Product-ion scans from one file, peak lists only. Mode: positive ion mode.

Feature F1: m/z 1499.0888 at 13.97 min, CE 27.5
#peak_mz,Relative intensity
124.9997,8
184.0731,100
185.0766,8
782.5675,6
783.5708,8

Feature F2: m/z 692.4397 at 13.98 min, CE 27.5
#peak_mz,Relative intensity
60.0810,3
86.0963,16
124.9999,6
146.9816,4
184.0732,100
185.0768,14
186.0776,7

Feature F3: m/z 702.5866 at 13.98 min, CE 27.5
#peak_mz,Relative intensity
86.0963,11
124.9996,4
184.0730,100

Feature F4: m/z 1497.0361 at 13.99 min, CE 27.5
#peak_mz,Relative intensity
124.9997,10
184.0731,100
185.0766,7
714.4692,3
715.4723,3

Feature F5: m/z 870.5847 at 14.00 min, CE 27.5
#peak_mz,Relative intensity
86.0963,12
124.9997,4
184.0731,100

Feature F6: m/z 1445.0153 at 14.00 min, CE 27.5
#peak_mz,Relative intensity
124.9996,7
184.0731,100
185.0766,4
706.5360,3
782.5674,5

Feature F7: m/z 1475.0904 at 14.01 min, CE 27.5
#peak_mz,Relative intensity
124.9996,7
184.0731,100
185.0766,9
758.5679,9
759.5708,10

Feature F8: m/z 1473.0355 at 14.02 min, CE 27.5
#peak_mz,Relative intensity
124.9996,8
184.0731,100
185.0766,5
758.5681,8

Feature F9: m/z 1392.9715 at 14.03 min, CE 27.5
#peak_mz,Relative intensity
124.9997,8
184.0731,100
185.0767,8
634.4075,4
635.4100,3

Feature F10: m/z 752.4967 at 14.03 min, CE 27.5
#peak_mz,Relative intensity
60.0809,4
86.0963,17
124.9996,5
184.0732,100
185.0767,18
186.0775,8

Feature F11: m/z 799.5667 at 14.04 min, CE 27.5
#peak_mz,Relative intensity
60.0809,4
86.0963,17
124.9997,6
184.0732,100
185.0767,12

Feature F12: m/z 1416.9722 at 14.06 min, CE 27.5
#peak_mz,Relative intensity
124.9996,9
184.0731,100
185.0766,8
634.4064,5
635.4097,3

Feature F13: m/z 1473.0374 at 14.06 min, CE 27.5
#peak_mz,Relative intensity
124.9997,9
184.0731,100
185.0766,5
758.5681,7

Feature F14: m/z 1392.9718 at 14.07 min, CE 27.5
#peak_mz,Relative intensity
124.9997,9
184.0732,100
185.0767,8
634.4067,3
635.4105,3

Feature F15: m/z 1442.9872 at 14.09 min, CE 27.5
#peak_mz,Relative intensity
124.9996,9
184.0731,100
185.0766,8

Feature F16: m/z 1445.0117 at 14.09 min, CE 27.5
#peak_mz,Relative intensity
124.9996,7
184.0731,100
185.0765,5
782.5680,7

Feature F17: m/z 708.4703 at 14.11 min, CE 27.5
#peak_mz,Relative intensity
86.0963,17
87.0996,4
124.9997,5
184.0732,100
185.0768,26
186.0776,16

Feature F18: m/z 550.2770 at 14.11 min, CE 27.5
#peak_mz,Relative intensity
86.0963,12
124.9997,5
184.0731,100
327.0772,4
383.1394,3
439.2027,4
495.2647,7

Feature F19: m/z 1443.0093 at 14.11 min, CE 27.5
#peak_mz,Relative intensity
124.9997,8
184.0731,100
185.0767,9
650.4382,5
651.4415,5
758.5682,3
759.5712,4

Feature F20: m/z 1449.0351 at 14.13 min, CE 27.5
#peak_mz,Relative intensity
124.9997,9
184.0731,100
185.0766,8
690.4692,4
691.4723,4

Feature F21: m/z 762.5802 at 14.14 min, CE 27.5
#peak_mz,Relative intensity
60.0810,4
86.0963,20
87.0996,7
120.9660,4
124.9997,7
127.0038,3
184.0732,100
185.0768,42
186.0776,44
187.0809,11

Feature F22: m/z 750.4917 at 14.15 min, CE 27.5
#peak_mz,Relative intensity
86.0963,14
91.0541,3
124.9996,5
184.0731,100
365.2641,4
385.2741,4
386.2765,8
387.2794,6

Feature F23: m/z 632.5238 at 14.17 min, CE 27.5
#peak_mz,Relative intensity
81.0698,3
86.0963,13
124.9996,5
184.0731,100
313.2729,3
337.2732,4
491.3722,9

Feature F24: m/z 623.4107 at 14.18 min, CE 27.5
#peak_mz,Relative intensity
86.0963,13
124.9996,5
184.0732,100
185.0767,20

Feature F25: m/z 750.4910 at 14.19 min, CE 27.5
#peak_mz,Relative intensity
86.0963,13
124.9997,5
184.0731,100

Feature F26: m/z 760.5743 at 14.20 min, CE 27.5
#peak_mz,Relative intensity
60.0809,3
86.0963,14
124.9997,7
184.0731,100
185.0767,25
186.0775,11

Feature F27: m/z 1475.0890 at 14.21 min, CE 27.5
#peak_mz,Relative intensity
124.9996,8
184.0731,100
185.0766,8
758.5681,8
759.5711,9

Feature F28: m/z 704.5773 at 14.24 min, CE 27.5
#peak_mz,Relative intensity
86.0963,11
124.9997,4
184.0732,100
185.0767,8

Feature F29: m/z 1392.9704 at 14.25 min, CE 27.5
#peak_mz,Relative intensity
124.9997,8
184.0731,100
185.0766,8
634.4072,3

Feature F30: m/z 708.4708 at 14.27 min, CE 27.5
#peak_mz,Relative intensity
60.0810,3
81.0698,4
86.0963,16
87.0997,3
124.9997,5
146.9816,4
184.0732,100
185.0768,23
186.0776,14
387.2889,4
